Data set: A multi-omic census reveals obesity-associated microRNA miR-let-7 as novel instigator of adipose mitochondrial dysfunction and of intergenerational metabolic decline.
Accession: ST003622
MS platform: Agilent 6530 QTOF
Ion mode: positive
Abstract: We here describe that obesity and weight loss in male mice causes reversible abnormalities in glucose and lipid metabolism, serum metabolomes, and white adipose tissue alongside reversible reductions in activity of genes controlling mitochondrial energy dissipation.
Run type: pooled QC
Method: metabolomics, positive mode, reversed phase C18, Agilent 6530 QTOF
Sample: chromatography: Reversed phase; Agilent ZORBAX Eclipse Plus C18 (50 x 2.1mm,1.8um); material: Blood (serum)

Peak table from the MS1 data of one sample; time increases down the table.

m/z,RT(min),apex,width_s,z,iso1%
695.146,2.79,5.2e2,13,-,-
67.935,2.79,3.2e2,3,-,-
100.156,2.79,9.0e2,9,-,-
441.299,2.79,7.4e2,3,-,-
217.104,2.79,6.5e2,7,-,-
160.965,2.79,6.2e2,3,-,-
100.183,2.79,5.8e2,5,-,-
218.131,2.79,4.1e2,2,-,-
209.975,2.79,4.1e2,3,-,-
171.992,2.80,1.0e3,6,-,-
234.952,2.80,8.1e2,3,-,-
111.016,2.80,5.4e2,3,-,-
160.176,2.80,5.4e2,3,-,-
106.050,2.80,5.3e2,2,-,-
221.094,2.80,5.1e2,2,-,-
168.919,2.80,3.8e2,1,-,-
91.009,2.80,3.7e2,3,-,-
961.967,2.80,2.8e2,3,-,-
159.967,2.81,1.2e3,3,-,-
116.070,2.81,1.0e3,26,-,-
186.969,2.81,1.0e3,4,-,-
86.099,2.81,9.3e2,5,-,-
223.104,2.81,7.1e2,2,-,-
69.993,2.81,4.4e2,5,-,-
186.078,2.81,1.0e3,3,-,-
64.081,2.81,4.6e2,4,-,-
149.986,2.82,1.2e3,3,-,-
199.985,2.82,1.1e3,2,-,-
82.023,2.82,8.3e2,5,-,-
168.123,2.82,4.7e2,3,-,-
87.045,2.82,1.7e3,4,-,-
130.966,2.82,1.6e3,46,-,-
249.120,2.82,1.3e3,3,-,-
110.060,2.82,8.0e2,3,-,-
162.111,2.82,7.4e2,7,-,-
170.995,2.82,5.9e2,3,-,-
155.030,2.82,4.1e2,2,-,-
210.989,2.82,2.9e2,2,-,-
249.123,2.83,1.1e3,4,-,-
223.107,2.83,1.0e3,2,-,-
156.967,2.83,8.6e2,3,-,-
191.083,2.83,4.7e2,4,-,-
430.908,2.83,4.1e2,3,-,-
90.976,2.83,3.9e2,3,-,-
340.157,2.83,1.7e3,7,-,-
203.011,2.83,1.6e3,2,-,-
109.076,2.83,1.2e3,15,-,-
106.515,2.83,7.5e2,3,-,-
135.003,2.83,4.4e2,2,-,-
227.125,2.83,4.0e2,2,-,-
107.087,2.83,3.4e2,5,-,-
203.014,2.84,1.3e3,3,-,-
186.975,2.84,8.9e2,4,-,-
132.003,2.84,8.0e2,24,-,-
252.995,2.84,7.2e2,4,-,-
185.987,2.84,5.4e2,2,-,-
196.991,2.84,4.7e2,3,-,-
160.963,2.84,3.8e2,2,-,-
65.019,2.84,3.7e2,2,-,-
212.021,2.84,8.9e2,3,-,-
127.038,2.84,7.7e2,4,-,-
203.051,2.85,1.4e3,15,-,-
101.074,2.85,1.3e3,3,-,-
60.051,2.85,6.2e2,2,-,-
139.051,2.85,7.6e2,5,-,-
184.985,2.86,1.5e3,3,-,-
99.043,2.86,1.4e3,4,-,-
123.056,2.86,8.4e2,4,-,-
201.000,2.86,5.7e2,2,-,-
264.082,2.86,4.3e2,3,-,-
224.127,2.87,1.8e3,7,-,-
161.080,2.87,1.6e3,6,-,-
89.007,2.87,9.3e2,9,-,-
123.095,2.87,8.5e2,3,-,-
109.944,2.87,6.6e2,7,-,-
91.506,2.87,1.1e3,3,-,-
119.088,2.87,9.0e2,13,-,-
144.985,2.87,4.7e2,3,-,-
139.965,2.88,1.9e3,60,-,-
156.049,2.88,1.3e3,2,-,-
186.075,2.88,1.1e3,11,-,-
236.937,2.88,1.0e3,4,-,-
128.069,2.88,9.2e2,12,-,-
204.123,2.88,7.3e2,4,-,-
212.005,2.88,6.2e2,1,-,-
178.992,2.88,5.1e2,3,-,-
159.971,2.88,1.0e3,4,-,-
143.959,2.88,9.6e2,8,-,-
199.985,2.88,9.0e2,3,-,-
133.931,2.88,5.1e2,4,-,-
152.025,2.89,7.6e2,6,-,-
91.005,2.89,3.6e2,5,-,-
195.998,2.89,1.4e3,3,-,-
149.987,2.89,1.0e3,5,-,-
257.969,2.89,9.8e2,3,-,-
199.991,2.89,9.5e2,10,-,-
234.952,2.89,6.5e2,2,-,-
145.954,2.89,3.8e2,3,-,-
171.992,2.90,9.6e2,6,-,-
228.046,2.90,6.1e2,2,-,-
